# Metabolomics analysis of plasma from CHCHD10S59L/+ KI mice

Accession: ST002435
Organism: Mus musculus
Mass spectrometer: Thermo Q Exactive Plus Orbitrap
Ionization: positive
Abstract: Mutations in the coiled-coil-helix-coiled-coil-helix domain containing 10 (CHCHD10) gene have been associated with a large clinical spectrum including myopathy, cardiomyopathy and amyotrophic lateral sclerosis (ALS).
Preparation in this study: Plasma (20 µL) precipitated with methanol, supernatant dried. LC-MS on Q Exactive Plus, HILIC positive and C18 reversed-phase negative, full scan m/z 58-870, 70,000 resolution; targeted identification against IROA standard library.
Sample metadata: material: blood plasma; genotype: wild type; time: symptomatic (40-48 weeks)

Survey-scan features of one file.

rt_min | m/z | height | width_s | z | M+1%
5.27 | 174.149 | 5.8e5 | 6 | 1 | 11
5.28 | 112.076 | 5.4e5 | 5 | - | -
5.29 | 193.163 | 9.7e5 | 6 | - | -
5.29 | 372.312 | 2.0e6 | 6 | 1 | 24
5.30 | 162.022 | 3.4e5 | 5 | - | -
5.32 | 102.128 | 6.6e5 | 9 | - | -
5.33 | 136.112 | 4.7e5 | 45 | - | -
5.33 | 240.037 | 3.8e5 | 6 | - | -
5.35 | 116.082 | 6.2e5 | 6 | 1 | 6
5.35 | 346.224 | 3.4e5 | 6 | - | -
5.37 | 342.141 | 1.9e6 | 1 | 1 | 11
5.37 | 364.123 | 5.7e5 | 1 | 1 | 13
5.37 | 368.281 | 3.5e5 | 6 | - | -
5.39 | 297.182 | 6.9e5 | 6 | 1 | 24
5.39 | 100.076 | 4.0e5 | 126 | - | -
5.41 | 252.160 | 2.9e5 | 7 | - | -
5.42 | 242.151 | 8.3e5 | 6 | 1 | 12
5.42 | 364.123 | 8.1e5 | 1 | - | -
5.44 | 130.160 | 5.4e5 | 29 | - | -
5.49 | 134.118 | 1.0e6 | 7 | - | -
5.49 | 267.117 | 6.7e5 | 4 | 1 | 18
5.49 | 300.193 | 3.5e5 | 8 | - | -
5.49 | 125.071 | 2.6e5 | 31 | - | -
5.52 | 192.124 | 3.1e5 | 6 | - | -
5.55 | 114.092 | 5.6e5 | 15 | - | -
5.56 | 321.218 | 5.7e5 | 7 | 1 | 22
5.56 | 104.071 | 3.6e5 | 168 | - | -
5.56 | 342.141 | 2.0e6 | 3 | 1 | 12
5.56 | 364.123 | 5.1e5 | 4 | - | -
5.56 | 180.087 | 3.4e5 | 3 | - | -
5.57 | 192.160 | 6.6e5 | 6 | 1 | 11
5.58 | 162.076 | 1.6e6 | 20 | - | -
5.58 | 189.088 | 4.1e5 | 1 | - | -
5.58 | 143.082 | 4.0e5 | 2 | - | -
5.58 | 223.989 | 3.8e5 | 9 | - | -
5.58 | 173.093 | 3.6e5 | 1 | - | -
5.58 | 113.072 | 2.8e5 | 4 | - | -
5.58 | 171.077 | 2.6e5 | 2 | - | -
5.58 | 86.097 | 2.6e5 | 9 | - | -
5.60 | 341.245 | 2.6e5 | 8 | - | -
5.61 | 344.281 | 6.9e5 | 6 | 1 | 21
5.63 | 74.061 | 8.5e5 | 56 | 1 | 5
5.67 | 130.160 | 5.0e5 | 7 | - | -
5.69 | 342.141 | 1.8e6 | 3 | 1 | 14
5.73 | 215.176 | 2.7e5 | 5 | - | -
5.76 | 115.124 | 3.2e5 | 108 | - | -
5.76 | 234.124 | 3.0e5 | 4 | 1 | 14
5.76 | 174.124 | 2.6e5 | 5 | - | -
5.77 | 342.141 | 1.4e6 | 3 | 1 | 13
5.77 | 287.234 | 6.2e5 | 5 | 1 | 18
5.78 | 98.097 | 5.8e5 | 6 | 1 | 9
5.78 | 116.108 | 1.5e6 | 6 | 1 | 7
5.78 | 363.229 | 2.7e5 | 5 | - | -
5.80 | 130.160 | 5.0e5 | 15 | - | -
5.80 | 335.198 | 2.8e5 | 5 | - | -
5.82 | 149.101 | 8.1e5 | 213 | - | -
5.82 | 112.076 | 6.7e5 | 34 | - | -
5.82 | 114.067 | 4.9e5 | 15 | - | -
5.84 | 100.113 | 2.6e5 | 63 | - | -
5.85 | 681.497 | 3.0e5 | 2 | 2 | 60
5.85 | 345.276 | 3.0e5 | 6 | - | -
5.85 | 608.387 | 2.8e5 | 5 | 1 | 33
5.87 | 146.060 | 1.3e6 | 2 | - | -
5.89 | 112.076 | 6.0e5 | 14 | - | -
5.89 | 226.144 | 1.7e6 | 14 | - | -
5.90 | 132.081 | 6.8e5 | 4 | 1 | 11
5.90 | 170.060 | 5.3e5 | 4 | 1 | 17
5.91 | 159.092 | 1.7e6 | 5 | - | -
5.91 | 342.141 | 1.4e6 | 4 | 1 | 14
5.91 | 144.081 | 1.3e6 | 5 | 1 | 11
5.91 | 157.076 | 3.8e5 | 5 | - | -
5.91 | 209.118 | 3.0e5 | 13 | - | -
5.91 | 243.171 | 2.8e5 | 9 | 1 | 16
5.91 | 118.066 | 1.8e6 | 4 | 1 | 8
5.91 | 191.107 | 1.1e6 | 12 | 1 | 16
5.91 | 364.122 | 9.1e5 | 5 | - | -
5.91 | 130.066 | 6.5e5 | 4 | 1 | 8
5.91 | 114.092 | 6.3e5 | 38 | - | -
5.91 | 366.276 | 2.9e5 | 3 | 1 | 23
5.93 | 209.093 | 6.7e5 | 4 | 1 | 13
5.93 | 261.128 | 4.2e5 | 5 | 1 | 20
5.93 | 192.065 | 2.6e5 | 3 | 1 | 21
5.93 | 59.061 | 3.8e5 | 35 | - | -
5.94 | 72.082 | 1.1e6 | 55 | - | -
5.94 | 227.080 | 5.4e5 | 3 | - | -
5.94 | 323.234 | 3.2e5 | 2 | 1 | 20
5.94 | 186.161 | 3.6e5 | 3 | - | -
5.94 | 316.249 | 3.2e5 | 4 | 1 | 18
5.95 | 86.061 | 6.3e5 | 54 | - | -
5.95 | 249.062 | 1.1e6 | 3 | 1 | 13
5.95 | 341.306 | 3.2e5 | 5 | 1 | 24
5.95 | 362.242 | 2.5e5 | 1 | 1 | 20
5.97 | 385.037 | 2.7e5 | 2 | 1 | 14
5.97 | 289.101 | 3.6e5 | 3 | 1 | 17
5.98 | 98.097 | 2.8e5 | 4 | - | -
5.99 | 116.108 | 1.1e6 | 4 | 1 | 7
5.99 | 61.041 | 6.1e5 | 3 | - | -
5.99 | 319.151 | 6.0e5 | 1 | 1 | 11
5.99 | 211.069 | 4.9e5 | 2 | - | -
6.00 | 80.949 | 6.9e5 | 5 | - | -
6.00 | 173.079 | 5.7e5 | 5 | - | -
6.01 | 174.124 | 4.2e5 | 5 | - | -
6.01 | 215.126 | 2.9e5 | 6 | - | -
6.01 | 217.105 | 4.1e5 | 17 | 1 | 16
6.01 | 282.230 | 2.8e5 | 3 | - | -
6.02 | 61.041 | 5.9e5 | 5 | - | -
6.02 | 327.117 | 2.9e5 | 1 | - | -
6.03 | 86.061 | 5.1e5 | 6 | - | -
6.04 | 90.968 | 4.1e5 | 3 | - | -
6.05 | 136.112 | 3.1e5 | 5 | - | -
6.07 | 736.860 | 1.9e6 | 6 | - | -
6.07 | 132.004 | 1.2e6 | 8 | - | -
6.07 | 160.969 | 7.0e5 | 7 | - | -
6.07 | 704.871 | 5.8e5 | 6 | - | -
6.07 | 771.356 | 8.7e5 | 5 | - | -
6.07 | 490.871 | 3.0e5 | 3 | - | -
6.07 | 626.847 | 3.0e5 | 2 | - | -
6.08 | 805.350 | 7.9e5 | 5 | 2 | 54
6.08 | 737.362 | 5.5e5 | 5 | 2 | 51
6.08 | 228.085 | 4.3e5 | 9 | - | -
6.08 | 184.059 | 2.7e5 | 7 | - | -
6.08 | 703.870 | 1.5e6 | 6 | - | -
6.08 | 128.071 | 1.4e6 | 1 | - | -
6.08 | 568.895 | 8.5e5 | 6 | - | -
6.09 | 499.906 | 2.1e6 | 7 | 1 | 39
6.09 | 170.079 | 1.2e6 | 9 | - | -
6.09 | 772.859 | 4.7e5 | 7 | - | -
6.09 | 156.063 | 3.5e5 | 8 | - | -
6.09 | 703.368 | 3.2e5 | 5 | - | -
6.09 | 668.872 | 6.1e5 | 6 | - | -
6.09 | 61.041 | 4.9e5 | 1 | - | -
6.09 | 839.344 | 3.3e5 | 4 | - | -
6.10 | 624.850 | 5.6e5 | 8 | - | -
6.10 | 692.837 | 4.5e5 | 4 | - | -
6.10 | 159.968 | 1.7e6 | 7 | - | -
6.10 | 556.861 | 5.9e5 | 9 | - | -
6.10 | 327.117 | 5.2e5 | 5 | - | -
6.10 | 760.825 | 3.7e5 | 8 | - | -
6.10 | 201.093 | 3.4e5 | 8 | - | -
6.11 | 202.069 | 4.8e5 | 7 | - | -
6.13 | 364.122 | 1.9e6 | 9 | 1 | 14
6.15 | 261.132 | 2.7e5 | 14 | - | -
6.15 | 72.082 | 5.1e5 | 2 | - | -
6.15 | 86.061 | 5.1e5 | 1 | - | -
6.15 | 216.923 | 2.0e6 | 8 | 1 | 3
6.15 | 420.887 | 1.1e6 | 8 | - | -
6.15 | 83.061 | 1.1e6 | 2 | - | -
6.15 | 80.949 | 9.8e5 | 8 | - | -
6.15 | 230.064 | 8.3e5 | 8 | 1 | 7
6.15 | 319.151 | 8.2e5 | 5 | 1 | 15
6.15 | 488.874 | 7.8e5 | 8 | - | -
6.15 | 352.899 | 7.6e5 | 8 | - | -
6.15 | 61.041 | 5.5e5 | 2 | - | -
6.15 | 211.070 | 4.6e5 | 5 | - | -
6.15 | 422.883 | 3.5e5 | 6 | - | -
6.15 | 82.946 | 3.3e5 | 8 | - | -
6.15 | 354.896 | 2.7e5 | 3 | - | -
6.16 | 167.093 | 4.4e5 | 6 | - | -
6.16 | 645.301 | 4.3e5 | 6 | 1 | 37
6.17 | 302.197 | 5.5e5 | 6 | - | -
6.17 | 347.232 | 3.2e5 | 5 | - | -
6.17 | 267.117 | 3.0e5 | 5 | - | -
6.18 | 116.108 | 3.0e5 | 3 | - | -
6.20 | 623.319 | 8.5e5 | 6 | 1 | 35
6.21 | 601.337 | 5.7e5 | 5 | 1 | 31
6.21 | 583.326 | 1.1e6 | 5 | 1 | 32
6.21 | 86.061 | 5.6e5 | 4 | - | -
6.24 | 114.092 | 4.8e5 | 6 | - | -
6.24 | 266.056 | 9.2e5 | 2 | 1 | 8
6.24 | 141.066 | 8.5e5 | 3 | 1 | 7
6.24 | 288.038 | 4.0e5 | 2 | - | -
6.25 | 123.056 | 3.5e5 | 3 | - | -
6.25 | 310.020 | 2.6e5 | 2 | - | -
6.26 | 59.061 | 2.9e5 | 7 | - | -
6.26 | 86.061 | 5.8e5 | 5 | - | -
6.26 | 482.001 | 3.5e5 | 5 | 1 | 19
6.26 | 465.100 | 2.9e5 | 4 | - | -
6.27 | 149.060 | 4.4e5 | 6 | - | -
6.27 | 288.218 | 4.7e5 | 2 | 1 | 18
6.27 | 278.038 | 3.1e5 | 5 | 1 | 11
6.28 | 128.071 | 1.7e6 | 61 | - | -
6.28 | 248.126 | 1.1e6 | 8 | 1 | 13
6.28 | 118.066 | 6.3e5 | 6 | 1 | 11
6.28 | 549.989 | 3.6e5 | 5 | 1 | 17
6.28 | 414.014 | 2.9e5 | 6 | - | -
6.28 | 131.050 | 2.8e5 | 5 | - | -
6.29 | 83.061 | 1.4e6 | 37 | 1 | 6
6.29 | 186.161 | 3.6e5 | 3 | - | -
6.29 | 59.061 | 3.5e5 | 1 | - | -
6.30 | 289.101 | 1.2e6 | 2 | 1 | 16
6.31 | 577.413 | 3.3e5 | 2 | 1 | 44
6.31 | 124.087 | 5.1e5 | 37 | - | -
6.31 | 70.066 | 3.6e5 | 11 | - | -
6.32 | 61.041 | 6.6e5 | 37 | - | -
6.32 | 362.243 | 3.4e5 | 2 | - | -
6.32 | 74.061 | 5.0e5 | 24 | - | -
6.32 | 173.165 | 2.8e5 | 2 | - | -
6.33 | 181.109 | 8.3e5 | 2 | - | -
6.33 | 113.071 | 4.9e5 | 1 | - | -
6.33 | 158.154 | 3.5e5 | 35 | - | -
